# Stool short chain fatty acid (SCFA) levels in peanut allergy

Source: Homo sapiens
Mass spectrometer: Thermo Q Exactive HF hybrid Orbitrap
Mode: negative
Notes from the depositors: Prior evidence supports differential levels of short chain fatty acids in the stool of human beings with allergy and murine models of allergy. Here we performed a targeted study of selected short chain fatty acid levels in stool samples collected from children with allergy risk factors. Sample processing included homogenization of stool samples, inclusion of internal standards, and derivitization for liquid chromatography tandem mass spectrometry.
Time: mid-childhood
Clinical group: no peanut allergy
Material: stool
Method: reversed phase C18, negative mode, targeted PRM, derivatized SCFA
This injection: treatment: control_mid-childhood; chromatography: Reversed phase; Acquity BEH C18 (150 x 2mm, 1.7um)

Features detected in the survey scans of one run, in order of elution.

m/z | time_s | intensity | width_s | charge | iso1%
257.1760 | 539 | 6.0e3 | 4 | - | -
365.8895 | 539 | 5.5e3 | 15 | - | -
361.2024 | 539 | 6.4e3 | 2 | - | -
187.0606 | 539 | 5.9e3 | 11 | - | -
312.9356 | 539 | 4.9e3 | 3 | - | -
191.1072 | 539 | 5.1e3 | 5 | - | -
171.8312 | 540 | 8.3e3 | 2 | - | -
358.8612 | 540 | 5.6e3 | 41 | - | -
168.8355 | 540 | 5.6e3 | 14 | - | -
184.8952 | 540 | 4.9e3 | 20 | - | -
329.1108 | 540 | 1.1e4 | 3 | - | -
365.0033 | 540 | 5.4e3 | 2 | - | -
159.8931 | 540 | 5.2e3 | 6 | - | -
334.1024 | 541 | 1.1e4 | 3 | - | -
305.0986 | 541 | 9.3e3 | 4 | - | -
363.0060 | 541 | 7.5e3 | 2 | - | -
286.9700 | 541 | 8.4e3 | 56 | - | -
180.9291 | 541 | 6.9e3 | 6 | - | -
273.1711 | 541 | 5.0e3 | 3 | - | -
344.1447 | 541 | 8.2e3 | 3 | - | -
235.9943 | 541 | 6.1e3 | 3 | - | -
302.0915 | 541 | 5.7e3 | 2 | - | -
259.1553 | 541 | 8.4e3 | 3 | - | -
391.8972 | 541 | 6.7e3 | 59 | - | -
201.0764 | 542 | 5.5e3 | 3 | - | -
402.8992 | 542 | 5.0e3 | 13 | - | -
190.0141 | 542 | 7.3e3 | 6 | - | -
171.8312 | 542 | 6.1e3 | 1 | - | -
444.8916 | 542 | 5.3e3 | 17 | - | -
310.8624 | 542 | 5.0e3 | 7 | - | -
180.0296 | 542 | 7.7e3 | 18 | - | -
409.1307 | 543 | 1.4e4 | 5 | - | -
174.9141 | 543 | 1.3e4 | 6 | - | -
179.9021 | 543 | 5.9e3 | 18 | - | -
417.9254 | 543 | 5.0e3 | 4 | - | -
311.0963 | 543 | 2.2e4 | 6 | - | -
171.8312 | 543 | 6.3e3 | 4 | - | -
235.8614 | 544 | 8.8e3 | 6 | - | -
343.8939 | 544 | 4.9e3 | 3 | - | -
255.1240 | 544 | 5.7e3 | 5 | - | -
369.8612 | 544 | 5.5e3 | 27 | - | -
273.9235 | 544 | 5.5e3 | 2 | - | -
386.8627 | 544 | 5.8e3 | 38 | - | -
392.8701 | 544 | 5.5e3 | 17 | - | -
242.8747 | 545 | 7.1e3 | 3 | - | -
174.9964 | 545 | 1.4e4 | 3 | - | -
162.9117 | 545 | 6.0e3 | 5 | - | -
328.8947 | 545 | 5.5e3 | 16 | - | -
387.1150 | 545 | 5.1e3 | 9 | - | -
355.1588 | 545 | 2.5e4 | 27 | 1 | 27
167.8359 | 545 | 2.4e4 | 57 | - | -
171.0267 | 545 | 7.6e3 | 61 | - | -
369.1744 | 545 | 5.0e3 | 3 | - | -
250.8875 | 546 | 1.2e4 | 61 | - | -
246.9363 | 546 | 1.1e4 | 61 | - | -
169.0499 | 546 | 6.2e3 | 4 | - | -
425.1621 | 546 | 9.8e3 | 4 | - | -
171.8311 | 546 | 6.7e3 | 2 | - | -
222.8989 | 546 | 5.3e3 | 2 | - | -
257.8192 | 546 | 1.0e4 | 58 | - | -
430.9287 | 546 | 5.2e3 | 8 | - | -
210.9833 | 547 | 6.7e3 | 30 | - | -
397.2136 | 547 | 6.7e3 | 3 | - | -
443.2193 | 547 | 1.5e4 | 4 | - | -
325.1483 | 547 | 5.3e3 | 16 | - | -
174.9141 | 548 | 1.3e4 | 7 | - | -
235.8617 | 548 | 9.6e3 | 4 | - | -
344.9793 | 548 | 9.2e3 | 6 | - | -
261.8925 | 548 | 8.8e3 | 60 | - | -
219.8624 | 548 | 5.4e3 | 14 | - | -
159.8931 | 548 | 5.0e3 | 5 | - | -
359.1710 | 548 | 5.7e3 | 6 | - | -
337.8892 | 548 | 6.2e3 | 59 | - | -
364.8781 | 548 | 8.5e3 | 60 | - | -
242.8748 | 549 | 8.5e3 | 7 | - | -
344.0492 | 549 | 7.4e3 | 2 | - | -
246.1577 | 549 | 5.5e3 | 2 | - | -
151.0392 | 549 | 1.8e4 | 16 | - | -
433.8713 | 549 | 1.5e4 | 62 | - | -
342.0514 | 549 | 1.1e4 | 3 | - | -
388.8916 | 549 | 8.7e3 | 9 | - | -
309.8566 | 549 | 8.0e3 | 54 | - | -
307.1502 | 549 | 5.8e3 | 2 | - | -
189.9206 | 549 | 1.0e4 | 60 | - | -
468.8971 | 549 | 5.2e3 | 3 | - | -
327.1804 | 550 | 1.4e4 | 19 | - | -
432.8657 | 550 | 5.3e3 | 8 | - | -
190.9040 | 550 | 5.3e3 | 21 | - | -
222.0518 | 550 | 9.3e3 | 4 | - | -
379.1201 | 550 | 9.3e3 | 7 | - | -
326.1152 | 550 | 7.8e3 | 4 | - | -
166.9259 | 550 | 6.8e3 | 16 | - | -
243.1480 | 550 | 7.6e3 | 4 | - | -
315.1444 | 550 | 6.7e3 | 21 | - | -
171.0193 | 550 | 5.2e3 | 3 | - | -
261.8511 | 551 | 1.9e4 | 62 | - | -
285.1169 | 551 | 1.4e4 | 4 | - | -
325.8623 | 551 | 1.0e4 | 58 | - | -
174.9980 | 551 | 6.5e3 | 2 | - | -
171.8311 | 551 | 5.9e3 | 2 | - | -
243.9562 | 551 | 5.8e3 | 4 | - | -
222.9109 | 551 | 5.0e3 | 4 | - | -
324.1761 | 551 | 9.1e3 | 2 | - | -
329.8387 | 551 | 8.3e3 | 60 | - | -
180.9290 | 551 | 7.3e3 | 11 | - | -
174.9257 | 551 | 5.7e3 | 5 | - | -
385.9393 | 551 | 5.3e3 | 7 | - | -
443.0963 | 551 | 5.2e3 | 1 | - | -
483.1251 | 552 | 1.2e4 | 2 | - | -
314.8742 | 552 | 9.8e3 | 60 | - | -
263.8895 | 552 | 6.4e3 | 59 | - | -
215.0922 | 552 | 6.1e3 | 13 | - | -
369.1382 | 552 | 5.0e3 | 6 | - | -
355.1224 | 552 | 2.3e4 | 7 | 1 | 22
160.9347 | 552 | 1.3e4 | 58 | - | -
196.9214 | 552 | 8.6e3 | 61 | - | -
257.1759 | 552 | 5.0e3 | 2 | - | -
282.9538 | 552 | 5.6e3 | 19 | - | -
257.1396 | 552 | 5.4e3 | 2 | - | -
300.1524 | 552 | 5.5e3 | 2 | - | -
237.1011 | 553 | 1.9e4 | 3 | - | -
334.9927 | 553 | 1.6e4 | 3 | - | -
275.0751 | 553 | 1.5e4 | 5 | - | -
282.1098 | 553 | 9.0e3 | 3 | - | -
304.0918 | 553 | 9.2e3 | 3 | - | -
298.8875 | 553 | 9.2e3 | 61 | - | -
152.0344 | 553 | 8.8e3 | 7 | - | -
323.1689 | 553 | 5.1e3 | 12 | - | -
390.8748 | 554 | 7.8e3 | 32 | - | -
275.9063 | 554 | 7.4e3 | 59 | - | -
454.2102 | 554 | 1.6e4 | 2 | - | -
238.1078 | 554 | 1.1e4 | 2 | - | -
239.1229 | 554 | 8.1e3 | 24 | - | -
235.8634 | 554 | 5.9e3 | 3 | - | -
372.1571 | 554 | 1.3e4 | 5 | - | -
174.9154 | 554 | 8.5e3 | 3 | - | -
325.1482 | 554 | 6.1e3 | 5 | - | -
355.1121 | 555 | 1.0e4 | 4 | - | -
427.1112 | 555 | 8.8e3 | 3 | - | -
398.8869 | 555 | 8.8e3 | 6 | - | -
157.0862 | 555 | 5.9e3 | 16 | - | -
216.9370 | 555 | 1.5e4 | 2 | - | -
209.9351 | 555 | 1.2e4 | 2 | - | -
160.9146 | 555 | 9.3e3 | 5 | - | -
190.9468 | 555 | 9.1e3 | 3 | - | -
282.9366 | 555 | 8.3e3 | 9 | - | -
321.1767 | 555 | 2.0e4 | 4 | - | -
359.1412 | 556 | 2.4e4 | 4 | - | -
415.0737 | 556 | 2.4e4 | 4 | - | -
353.0882 | 556 | 2.3e4 | 3 | - | -
327.0849 | 556 | 2.1e4 | 3 | - | -
228.9027 | 556 | 1.9e4 | 61 | - | -
283.2190 | 556 | 1.7e4 | 2 | - | -
185.9155 | 556 | 1.5e4 | 10 | - | -
172.0972 | 556 | 1.4e4 | 8 | - | -
354.0787 | 557 | 2.3e4 | 4 | - | -
252.9966 | 557 | 2.2e4 | 79 | - | -
362.0903 | 557 | 1.9e4 | 3 | - | -
382.0516 | 557 | 1.7e4 | 4 | - | -
176.9514 | 557 | 1.4e4 | 64 | - | -
396.8914 | 557 | 2.1e4 | 47 | - | -
440.8893 | 557 | 1.9e4 | 10 | - | -
228.9636 | 557 | 1.9e4 | 5 | - | -
283.9134 | 557 | 1.9e4 | 5 | - | -
339.0532 | 557 | 1.9e4 | 6 | - | -
360.1573 | 557 | 2.2e4 | 6 | - | -
254.9261 | 557 | 2.1e4 | 6 | - | -
389.0771 | 557 | 1.9e4 | 4 | - | -
325.0869 | 557 | 1.9e4 | 6 | - | -
257.9190 | 557 | 1.7e4 | 73 | - | -
420.0682 | 557 | 1.5e4 | 4 | - | -
201.9057 | 557 | 1.4e4 | 78 | - | -
358.1476 | 558 | 2.1e4 | 5 | - | -
317.9514 | 558 | 1.6e4 | 9 | - | -
343.0428 | 558 | 2.4e4 | 6 | - | -
333.0903 | 558 | 1.7e4 | 4 | - | -
241.1358 | 558 | 2.2e4 | 4 | - | -
334.9116 | 558 | 1.6e4 | 7 | - | -
222.9155 | 558 | 1.4e4 | 3 | - | -
298.9433 | 558 | 1.3e4 | 3 | - | -
278.1184 | 559 | 1.7e4 | 2 | - | -
182.8991 | 559 | 1.3e4 | 1 | - | -
246.0965 | 559 | 2.3e4 | 2 | - | -
150.9819 | 559 | 2.2e4 | 12 | - | -
180.8989 | 559 | 1.6e4 | 1 | - | -
246.9362 | 559 | 1.4e4 | 13 | - | -
215.1286 | 559 | 1.8e4 | 6 | - | -
255.0697 | 559 | 1.5e4 | 6 | - | -
174.9963 | 559 | 1.4e4 | 5 | - | -
182.9880 | 560 | 7.0e3 | 10 | - | -
361.8726 | 560 | 1.8e4 | 12 | - | -
333.8982 | 560 | 1.2e4 | 3 | - | -
427.8587 | 560 | 1.1e4 | 12 | - | -
154.9178 | 560 | 1.1e4 | 13 | - | -
323.1689 | 560 | 7.9e3 | 4 | - | -
227.0382 | 560 | 7.5e3 | 11 | - | -
266.9240 | 560 | 2.4e4 | 13 | - | -
182.8994 | 560 | 1.4e4 | 12 | - | -
230.8998 | 560 | 1.3e4 | 12 | - | -
296.8905 | 560 | 1.3e4 | 13 | - | -
